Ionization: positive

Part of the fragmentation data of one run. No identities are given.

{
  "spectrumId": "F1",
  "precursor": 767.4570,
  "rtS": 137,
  "mz": [70.0672,84.0488,85.0510,115.0923,116.0878,129.0734,136.0816,155.1649,168.0743,169.1418,178.0991,198.1227,202.0869,203.1092,208.1151,226.1301,227.1242,237.1426,247.1119,249.1636,267.1679,278.1582,292.1380,297.3148,326.1912,389.2007,389.9509,398.3439,425.2427,437.7095,466.2809,472.2410,484.2572,609.2651,703.4713,721.3740],
  "rel_int": [20,49,12,100,12,23,52,13,17,43,12,15,15,20,27,74,12,13,21,12,14,11,20,13,32,14,11,22,14,14,15,17,31,16,12,19]
}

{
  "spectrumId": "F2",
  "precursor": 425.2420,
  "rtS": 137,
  "mz": [74.0597,79.0571,105.0662,124.0517,129.0737,133.0762,139.0486,149.0628,156.1182,163.0423,163.0783,168.0893,169.9748,176.1207,185.0798,213.1113,217.0906,221.0900,226.9055,241.0994,242.0767,245.1268,245.1646,246.1396,253.1206,257.1239,259.1048,259.1617,260.0952,260.1075,275.0459,292.8700,313.1798,389.2246,407.2293,425.2409],
  "rel_int": [8,6,10,4,8,4,5,28,3,5,5,3,5,3,6,3,4,3,3,5,7,5,3,17,4,4,49,6,5,3,5,4,7,8,7,100]
}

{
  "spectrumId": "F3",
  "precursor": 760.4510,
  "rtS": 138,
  "mz": [70.0681,84.0483,86.1019,102.0558,102.0640,115.0888,136.0817,140.1118,167.1281,185.1360,196.1501,226.1205,229.1468,433.2238,443.2342,461.7289,496.2608,517.3209,518.3307,521.2582,562.3043,578.3082,633.3663,646.5437,647.3581,647.8665,660.9409,697.3438,738.4475],
  "rel_int": [20,35,8,51,17,11,12,77,9,100,9,20,8,8,9,8,8,22,11,14,12,8,9,9,16,11,10,8,8]
}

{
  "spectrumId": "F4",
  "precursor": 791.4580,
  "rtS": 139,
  "mz": [70.0673,84.0482,95.0917,102.0590,115.0894,136.0809,139.1317,140.1107,141.1108,167.1250,185.1326,186.1339,198.1309,210.1282,226.1255,296.1853,482.2441,496.2878,520.3279,547.2830,557.7712,592.3094,596.3260,600.8132,601.3126,653.8959,654.3943,659.3068,698.8658,732.9160,739.4253,741.9188,742.4360,765.1517,783.4467,791.4631],
  "rel_int": [12,54,8,66,17,33,12,100,12,12,78,10,11,17,16,8,12,8,8,8,14,9,16,9,13,11,9,8,15,14,10,15,8,14,8,30]
}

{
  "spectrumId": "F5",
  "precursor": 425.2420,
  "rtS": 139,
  "mz": [136.0572,137.9968,145.0342,148.0503,149.0606,153.0740,161.0676,163.0424,166.0758,175.1186,177.1001,185.1402,193.1128,208.9851,213.0996,217.1238,224.1416,228.0408,245.1215,246.1238,247.1311,254.3072,256.1090,257.1056,259.1008,259.1488,273.1356,311.1808,313.1887,336.2025,339.1924,371.2162,407.2320,407.2534,408.8282,425.2408],
  "rel_int": [7,2,2,2,15,3,2,4,4,2,2,2,2,2,6,2,2,6,3,8,2,2,2,3,33,2,2,2,5,2,2,2,7,2,2,100]
}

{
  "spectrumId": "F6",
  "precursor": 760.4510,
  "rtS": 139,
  "mz": [70.0695,84.0431,84.0501,86.1021,102.0565,115.0885,139.1284,140.1136,141.1119,167.1254,173.0945,185.1355,214.1236,231.1003,268.2768,296.1710,404.2377,406.2275,440.2104,448.2057,487.1952,517.3260,521.2412,620.1534,644.3186,647.8860,684.2433,689.9183,695.9327,703.8954,712.3030,739.3873,742.9101,748.3999,751.9780,760.4532],
  "rel_int": [17,21,25,18,48,11,11,61,22,24,11,100,11,9,12,10,30,15,17,10,12,38,11,11,10,11,10,14,11,10,10,13,14,12,15,13]
}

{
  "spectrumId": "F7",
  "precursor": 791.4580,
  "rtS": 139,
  "mz": [84.0472,102.0603,103.0646,136.0826,137.0694,140.1132,141.1163,185.1370,186.1383,187.1371,248.0386,296.1566,407.6691,425.2341,482.2533,536.2689,548.4068,557.2708,557.7785,570.2973,572.2722,589.4266,600.8318,606.7869,653.8840,659.3253,686.3513,699.3969,742.3953,744.4395,747.3485,781.0220,791.4635],
  "rel_int": [39,47,12,12,27,100,22,62,12,10,9,13,10,10,15,9,10,15,20,9,12,11,9,14,10,12,11,13,9,10,10,9,34]
}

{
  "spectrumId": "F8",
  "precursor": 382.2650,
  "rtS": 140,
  "mz": [81.0741,83.0521,91.0596,93.0756,105.0716,111.0445,115.0564,117.0752,119.0914,128.0616,129.0749,131.0867,141.0741,142.0519,143.0875,155.0899,157.1065,159.0904,159.1172,163.1149,166.0833,166.1554,168.1465,169.0616,171.1186,179.0883,190.0777,195.1201,198.1614,202.0771,207.1303,229.8966,235.1208,236.1283,284.8528,289.8466],
  "rel_int": [12,11,69,15,12,9,12,36,30,18,100,13,31,12,12,33,19,28,11,9,42,21,9,16,18,23,12,19,12,10,14,13,9,16,9,11]
}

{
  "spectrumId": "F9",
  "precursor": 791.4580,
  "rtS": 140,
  "mz": [70.0710,84.0473,85.0396,97.0921,102.0592,109.1057,110.1056,115.0948,119.0468,136.0830,139.1259,140.1104,185.1334,192.2260,220.1136,226.1230,227.1192,296.1667,354.3220,496.2698,504.2555,508.4286,529.2446,549.2814,586.8013,616.2526,653.8878,663.4045,671.3852,683.3112,697.3404,728.3233,748.4308,782.9564],
  "rel_int": [20,45,9,10,75,9,10,19,10,57,10,90,100,11,13,16,9,23,11,8,11,9,9,9,8,10,13,8,9,11,9,10,12,13]
}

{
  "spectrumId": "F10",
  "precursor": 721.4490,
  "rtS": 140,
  "mz": [70.0696,72.0836,84.0471,86.1011,91.0542,101.0742,102.0583,115.0904,116.0887,122.1079,124.1194,136.0799,140.0742,169.1374,183.1494,197.1375,198.1255,199.1843,209.1014,214.1628,226.1269,227.1290,231.1063,249.1632,254.2552,278.1574,304.1656,338.2779,339.2130,356.2844,363.2349,384.2885,533.3218,552.2756,570.3436,676.3216],
  "rel_int": [23,6,29,26,6,11,22,100,7,6,7,13,9,8,6,10,21,8,7,8,92,10,17,8,27,8,6,6,15,8,9,10,6,6,6,6]
}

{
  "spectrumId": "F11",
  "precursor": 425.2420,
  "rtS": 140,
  "mz": [77.0315,77.0435,80.0613,81.0196,96.0912,109.0354,115.0610,119.0585,119.0905,134.0733,136.1184,141.1115,149.0579,153.1022,163.0778,164.0926,191.0726,195.1182,199.1158,213.0996,221.9403,226.0854,245.1269,246.1221,246.1361,259.1007,267.0191,280.1033,298.2156,303.9943,313.1976,338.0575,347.8217,382.2298,407.2264,425.2409],
  "rel_int": [5,6,8,5,6,6,13,6,5,7,7,6,14,6,7,7,8,6,7,21,13,6,11,8,6,100,6,9,8,6,14,6,6,9,12,93]
}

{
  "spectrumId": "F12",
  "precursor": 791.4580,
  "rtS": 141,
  "mz": [70.0699,84.0489,86.0995,95.0911,102.0606,136.0840,140.1123,167.1262,185.1348,226.1243,296.1668,482.2492,512.2624,523.2756,526.2886,528.2596,535.2649,548.7673,557.7665,570.2705,587.2930,595.3250,600.8033,610.3439,612.3090,656.3285,656.8192,669.3181,670.4808,698.5392,720.9115,742.9294,754.4172,758.3889,791.4476],
  "rel_int": [13,30,9,9,61,16,71,13,100,19,13,8,11,10,7,15,9,8,11,12,10,24,15,7,9,11,7,8,9,16,7,12,8,11,8]
}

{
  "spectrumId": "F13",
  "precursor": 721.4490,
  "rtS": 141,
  "mz": [70.0684,84.0490,86.1014,101.0747,102.0604,115.0918,129.0685,135.1229,152.1112,169.1353,188.1141,196.1494,197.1336,198.1335,199.1882,226.1273,231.1043,233.1272,247.1136,254.2545,260.1457,265.1242,308.1920,339.2047,341.1584,363.2170,366.2869,384.2744,473.2885,475.3008,508.2588,553.3234,570.3400,634.3528,655.3416,661.4333],
  "rel_int": [27,60,34,10,38,100,7,9,7,12,6,11,10,8,10,93,16,9,7,12,12,8,10,12,7,17,7,10,10,7,8,15,22,9,8,17]
}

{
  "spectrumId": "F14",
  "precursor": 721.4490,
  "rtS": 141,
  "mz": [70.0712,72.0862,84.0475,86.1003,96.0809,97.0848,102.0586,115.0915,120.0832,124.1229,136.0787,144.0720,153.1098,167.1231,197.1330,198.1301,199.1867,203.1077,213.0925,214.1631,225.7954,226.1266,227.1299,231.1041,237.2305,243.1209,244.1335,249.1656,254.2569,278.1573,339.2101,362.2501,371.1814,552.3383,570.3423,687.3683],
  "rel_int": [33,6,41,29,8,7,36,98,8,9,10,6,8,9,14,23,12,12,7,10,7,100,7,14,7,11,7,11,16,10,18,6,8,6,7,7]
}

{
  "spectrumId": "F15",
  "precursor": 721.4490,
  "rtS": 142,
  "mz": [70.0680,74.0654,84.0473,86.1000,102.0603,115.0917,124.1183,129.0711,136.0787,137.1030,152.1116,169.1402,170.1473,183.1597,196.1513,197.1325,198.1295,203.1038,226.1266,227.1313,243.1177,249.1660,253.1432,254.2566,278.1542,311.2275,339.2130,460.3155,472.3007,473.3022,501.2874,552.3433,570.3356,581.3219,643.4073,705.4656],
  "rel_int": [50,9,34,34,38,77,10,11,12,13,9,19,8,10,12,9,9,12,100,16,7,17,10,30,15,7,24,8,12,8,7,7,15,7,11,9]
}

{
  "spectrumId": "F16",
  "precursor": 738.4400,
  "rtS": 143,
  "mz": [70.0688,84.0477,86.1029,91.0587,96.0848,101.0748,102.0602,115.0911,119.0520,136.0814,141.0716,141.1081,152.0749,181.1022,188.1145,198.1327,208.1173,209.0932,226.1262,231.1072,237.0919,243.1216,246.1307,247.1128,249.1663,264.1439,284.1299,302.1472,369.3283,372.1949,389.1927,457.2541,458.2566,620.3165,673.4744,685.3349],
  "rel_int": [21,31,12,7,9,7,25,100,8,70,5,12,4,6,5,10,7,7,43,11,4,5,5,15,17,6,5,5,5,6,6,4,5,10,14,4]
}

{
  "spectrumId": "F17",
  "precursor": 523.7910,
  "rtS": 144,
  "mz": [70.0704,81.0544,84.0471,87.0593,88.0481,91.0584,92.0613,95.0886,102.0599,107.0528,111.0592,116.0745,119.0530,125.0740,136.0809,137.0817,139.0553,140.0408,146.0659,147.0490,154.0584,157.0647,191.0872,205.0683,216.0618,226.2606,227.2591,233.0973,234.0902,247.1143,254.1012,275.1146,286.1135,305.0923,313.1744,407.0593],
  "rel_int": [7,7,15,9,18,18,7,8,17,9,8,7,19,17,100,11,10,7,19,18,6,8,10,6,8,75,19,8,8,11,7,9,7,8,8,7]
}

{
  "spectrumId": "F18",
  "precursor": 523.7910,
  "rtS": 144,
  "mz": [56.0523,70.0319,83.0887,84.0498,91.0585,99.0639,107.0539,111.0581,115.0484,116.0738,119.0536,125.0820,126.0601,129.0685,135.1249,136.0823,137.0792,140.0409,141.0717,171.0813,188.0726,199.0800,202.0904,205.0982,212.2454,215.0852,222.0945,226.2581,227.2608,233.0979,251.0825,268.2721,282.2920,286.1131,309.3061,462.1606],
  "rel_int": [7,7,10,13,28,10,12,9,14,9,10,10,10,9,9,100,10,10,11,14,16,8,8,7,11,9,8,71,22,21,10,10,11,9,8,10]
}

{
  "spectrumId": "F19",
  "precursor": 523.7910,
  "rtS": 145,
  "mz": [77.0476,84.0505,91.0573,92.0593,93.0745,98.0653,107.0536,111.0607,112.0485,119.0534,126.0634,136.0387,136.0811,137.0846,146.0675,157.0673,161.0927,171.0818,188.0734,226.1262,226.2593,227.2734,233.0897,240.1095,264.1041,268.2657,275.1175,296.0971,300.1235,302.0871,309.2862,353.1187,365.2845,406.3366,443.1067,444.1030],
  "rel_int": [4,16,12,7,5,7,8,11,5,11,11,6,59,4,10,8,6,6,9,4,100,5,10,7,5,5,9,6,5,6,9,5,6,5,5,5]
}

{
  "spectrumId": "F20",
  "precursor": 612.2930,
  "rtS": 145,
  "mz": [117.0770,217.1252,228.0582,241.0918,407.2313,408.2339],
  "rel_int": [3,3,13,5,100,23]
}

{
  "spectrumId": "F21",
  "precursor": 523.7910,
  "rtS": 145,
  "mz": [84.0456,85.0295,87.0577,91.0568,93.0761,107.0532,108.0386,113.0956,116.0744,119.0546,125.0761,126.0579,129.0674,136.0813,139.0604,140.0388,148.1270,153.0728,157.0672,188.0734,191.0856,212.2435,215.0881,226.2604,233.1012,249.0520,252.2727,261.1000,267.1023,268.0953,282.3051,325.1211,327.2998,379.3247,414.1400,430.1574],
  "rel_int": [23,22,12,32,13,25,13,8,20,13,16,10,11,89,8,21,12,27,17,35,8,11,8,100,13,9,15,24,8,8,10,9,9,12,11,9]
}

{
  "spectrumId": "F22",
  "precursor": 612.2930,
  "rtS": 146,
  "mz": [128.0375,133.1069,217.1262,228.0551,241.0952,407.2304,408.2326],
  "rel_int": [3,4,4,13,4,100,27]
}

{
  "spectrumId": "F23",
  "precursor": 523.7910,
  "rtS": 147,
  "mz": [79.0580,81.0749,82.0711,84.0500,87.0603,91.0574,93.0725,95.0893,107.0517,107.0643,117.0744,119.0536,125.0788,126.0623,129.0751,130.0562,133.1029,136.0814,139.0576,146.0623,147.0511,154.0471,155.0900,160.0818,170.1035,181.1153,193.0591,226.2559,227.2630,288.1066,363.2081,388.0733,389.2316,407.2320,408.2434,423.2097],
  "rel_int": [10,13,11,14,14,11,8,8,16,7,10,20,7,11,8,8,11,55,8,8,11,8,8,9,13,8,10,48,11,17,21,10,8,100,12,10]
}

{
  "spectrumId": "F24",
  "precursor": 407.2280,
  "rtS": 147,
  "mz": [109.0612,119.0877,131.0887,132.0838,133.1088,143.0839,162.0500,165.0545,180.1105,186.0081,196.1016,199.0759,206.1148,236.9474,250.1457,252.9510,289.1173,292.2158,330.8263,338.8558,380.1695],
  "rel_int": [49,34,34,34,42,70,37,42,34,51,36,36,49,33,46,37,61,100,37,78,36]
}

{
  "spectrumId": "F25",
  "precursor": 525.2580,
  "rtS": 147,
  "mz": [81.0746,91.0577,105.0730,115.0597,117.0724,136.0801,141.0228,165.0735,193.0869,212.2461,241.0884,363.2097,364.2099,407.2321,408.2346,409.2337],
  "rel_int": [3,5,5,4,3,5,4,4,4,4,7,11,3,100,21,4]
}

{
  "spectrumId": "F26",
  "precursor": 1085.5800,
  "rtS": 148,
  "mz": [229.1595,387.3228,1005.5298,1013.5721,1021.8033,1022.5745,1039.5980,1041.5470,1042.5513,1055.5708,1056.5491,1057.5867,1058.5920,1067.5597,1068.5635,1069.5544,1085.5758],
  "rel_int": [1,1,1,1,1,1,1,4,1,1,2,4,2,5,5,2,100]
}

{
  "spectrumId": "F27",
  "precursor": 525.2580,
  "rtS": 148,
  "mz": [129.0735,217.1262,241.0915,363.2047,364.2064,407.2294,408.2353,409.2417],
  "rel_int": [3,5,4,10,3,100,21,5]
}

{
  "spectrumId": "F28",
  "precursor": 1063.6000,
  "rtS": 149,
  "mz": [136.0806,174.0949,202.0940,226.2608,227.2609,259.7693,275.1094,278.1201,285.2977,302.1185,313.1227,314.1033,327.3130,347.1427,351.3115,369.3176,375.1391,378.3126,382.3230,392.1618,420.3284,438.3441,459.3281,465.1820,483.3663,487.1617,552.3898,660.4245,671.4346,734.4648,794.4711,865.4673,1011.5336,1028.5593,1045.6328,1046.5968],
  "rel_int": [64,15,15,100,38,14,22,66,29,15,26,15,41,19,28,21,20,17,30,15,26,36,15,20,47,15,16,14,18,21,42,17,25,32,14,19]
}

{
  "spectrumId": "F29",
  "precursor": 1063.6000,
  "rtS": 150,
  "mz": [136.0843,226.2584,261.0951,268.0953,278.1195,296.1051,300.1213,327.3055,334.1020,337.1214,342.0922,365.1514,369.3245,379.3203,382.3207,400.1623,420.3344,438.3503,482.1793,483.3639,501.1779,512.2471,534.3732,535.3563,546.1940,585.3821,618.4043,694.4141,698.4142,704.4705,814.5509,830.4808,941.5141,1012.5440,1028.5764,1030.5239],
  "rel_int": [35,100,20,23,27,21,21,29,16,14,23,31,32,37,16,18,29,21,19,27,14,16,16,18,21,19,21,14,19,20,17,14,21,31,13,16]
}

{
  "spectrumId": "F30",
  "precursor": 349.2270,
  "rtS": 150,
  "mz": [79.0588,91.0580,105.0762,115.0596,117.0735,128.0670,129.0748,131.0904,141.0760,142.0812,143.0886,145.1084,153.0743,154.0823,155.0909,157.1053,165.0755,166.0809,167.0918,168.0976,169.1083,178.0833,179.0923,180.0962,181.1081,182.1128,183.1207,191.0874,193.1083,195.1234,196.1336,205.1070,206.1123,207.1237,209.1383,221.1417],
  "rel_int": [23,53,38,49,39,74,91,21,100,33,37,21,46,25,72,26,74,83,93,45,37,28,53,22,82,23,33,35,42,38,37,24,21,28,42,23]
}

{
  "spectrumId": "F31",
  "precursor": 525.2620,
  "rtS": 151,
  "mz": [91.0584,117.0727,217.1276,241.0932,363.2028,407.2299,408.2335],
  "rel_int": [4,4,4,3,15,100,24]
}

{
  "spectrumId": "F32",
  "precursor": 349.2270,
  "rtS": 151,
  "mz": [91.0582,105.0748,115.0579,128.0664,129.0748,131.0905,141.0747,142.0824,143.0901,145.1032,152.0684,153.0755,154.0818,155.0906,156.0966,157.1076,165.0751,166.0840,167.0903,168.0981,169.1058,170.1123,178.0820,179.0899,180.0960,181.1080,182.1119,183.1205,191.0922,192.1008,193.1070,194.1130,195.1231,207.1236,209.1390,221.1386],
  "rel_int": [51,23,41,40,85,29,71,19,35,21,18,53,28,79,18,20,65,34,100,20,32,17,27,29,24,72,25,19,16,19,29,19,41,24,31,18]
}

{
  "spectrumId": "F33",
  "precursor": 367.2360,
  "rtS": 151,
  "mz": [77.0422,79.0586,91.0585,93.0739,95.0892,103.0588,105.0743,115.0587,117.0747,119.0554,128.0665,129.0744,130.0799,131.0901,141.0750,142.0814,143.0911,145.1072,153.0748,154.0823,155.0909,157.1054,165.0753,166.0821,167.0911,168.0967,169.1060,178.0835,179.0904,181.1062,182.1136,183.1226,193.1069,195.1238,205.1065,209.1378],
  "rel_int": [23,37,100,18,17,25,96,33,51,20,50,79,18,47,59,33,47,24,51,34,71,19,58,26,80,27,41,32,27,45,17,27,33,22,18,18]
}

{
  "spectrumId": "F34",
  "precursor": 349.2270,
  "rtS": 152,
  "mz": [77.0424,91.0588,105.0742,115.0576,117.0755,128.0666,129.0739,131.0906,141.0751,142.0815,143.0893,152.0674,153.0756,154.0806,155.0896,156.0959,157.1085,165.0766,166.0824,167.0920,168.0978,169.1057,178.0837,179.0904,180.0962,181.1066,182.1124,183.1204,191.0899,192.0990,193.1083,194.1132,195.1238,205.1067,207.1244,209.1403],
  "rel_int": [18,55,37,36,18,39,98,25,68,24,39,18,56,32,84,23,22,64,38,100,41,57,36,52,28,78,21,30,17,21,42,19,41,19,19,37]
}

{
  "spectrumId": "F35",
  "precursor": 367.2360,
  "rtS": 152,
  "mz": [77.0428,79.0586,91.0583,93.0731,103.0587,105.0745,115.0591,117.0743,128.0668,129.0745,130.0804,131.0898,141.0757,142.0825,143.0903,145.1067,153.0754,154.0812,155.0905,156.0946,157.1051,165.0749,166.0826,167.0916,168.0988,169.1075,178.0841,179.0917,180.0982,181.1069,182.1134,183.1236,193.1082,195.1249,207.1231,209.1401],
  "rel_int": [16,28,100,13,19,74,32,44,45,78,16,45,54,22,42,14,36,31,61,18,23,37,28,62,12,36,30,28,15,37,12,18,23,22,15,14]
}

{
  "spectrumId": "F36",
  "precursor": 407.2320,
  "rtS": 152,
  "mz": [79.0593,81.0706,91.0573,93.0751,105.0791,119.0511,126.9911,143.0936,149.0099,151.0475,151.0908,169.1119,170.0749,170.1216,173.0613,173.1022,176.1219,178.0863,190.0975,190.1358,209.1403,213.1052,222.1018,224.1552,247.1463,282.8072,289.0915,289.1071,303.2214,316.8232,324.0545,327.8665,356.8596,363.2083,379.1628,391.1110],
  "rel_int": [21,33,26,43,21,22,22,32,22,50,24,82,28,22,25,25,34,26,25,24,32,32,48,22,69,23,22,64,24,27,39,25,44,46,100,34]
}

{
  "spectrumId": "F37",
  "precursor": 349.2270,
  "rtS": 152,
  "mz": [91.0592,105.0738,115.0593,117.0742,119.0920,127.0578,128.0671,129.0743,131.0904,141.0748,142.0818,143.0906,145.1045,153.0760,154.0825,155.0900,156.0934,157.1059,165.0754,166.0826,167.0905,168.0985,169.1062,178.0848,179.0920,180.0962,181.1071,182.1117,183.1240,191.0916,193.1060,195.1241,205.1092,207.1210,209.1409,223.1565],
  "rel_int": [48,33,39,45,14,14,49,66,23,76,22,29,18,50,27,88,17,15,45,38,100,32,39,21,31,15,68,21,17,16,35,34,27,34,41,13]
}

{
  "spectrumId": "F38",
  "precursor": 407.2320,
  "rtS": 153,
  "mz": [115.0591,117.0776,121.0843,131.0916,141.0735,142.0794,144.0869,149.0813,153.0709,156.0975,169.1074,171.1142,174.0989,175.1151,180.0317,181.1051,182.1570,183.1204,195.1207,197.0983,199.1545,207.1274,213.0994,217.1268,217.1696,227.1547,232.1383,278.9036,289.1115,306.9277,347.8276,349.2028,364.2082,389.2067,401.3553,407.2307],
  "rel_int": [12,14,8,16,18,16,8,8,8,8,14,11,12,12,15,14,8,14,28,10,14,8,8,14,13,10,9,10,20,18,8,25,8,13,9,100]
}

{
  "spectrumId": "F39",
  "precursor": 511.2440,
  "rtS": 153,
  "mz": [117.0749,217.1265,363.2056,388.0721,407.2302,408.2337],
  "rel_int": [3,3,17,4,100,25]
}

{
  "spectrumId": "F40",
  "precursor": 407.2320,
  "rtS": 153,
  "mz": [91.0509,93.0742,95.0936,115.0589,117.0759,127.0647,129.0690,129.1118,131.0882,133.0721,150.0985,155.0915,162.1276,169.1004,178.0781,181.0999,190.1374,191.0911,207.1325,209.1384,220.1302,221.1356,223.1584,226.0903,227.8928,232.1288,233.0985,268.9289,289.1140,289.8504,296.9093,303.1816,303.2204,321.0215,338.8555,399.1856],
  "rel_int": [34,69,33,64,28,37,100,32,53,47,70,53,35,37,32,67,45,58,35,31,52,62,30,41,30,32,33,31,64,31,33,35,30,35,81,52]
}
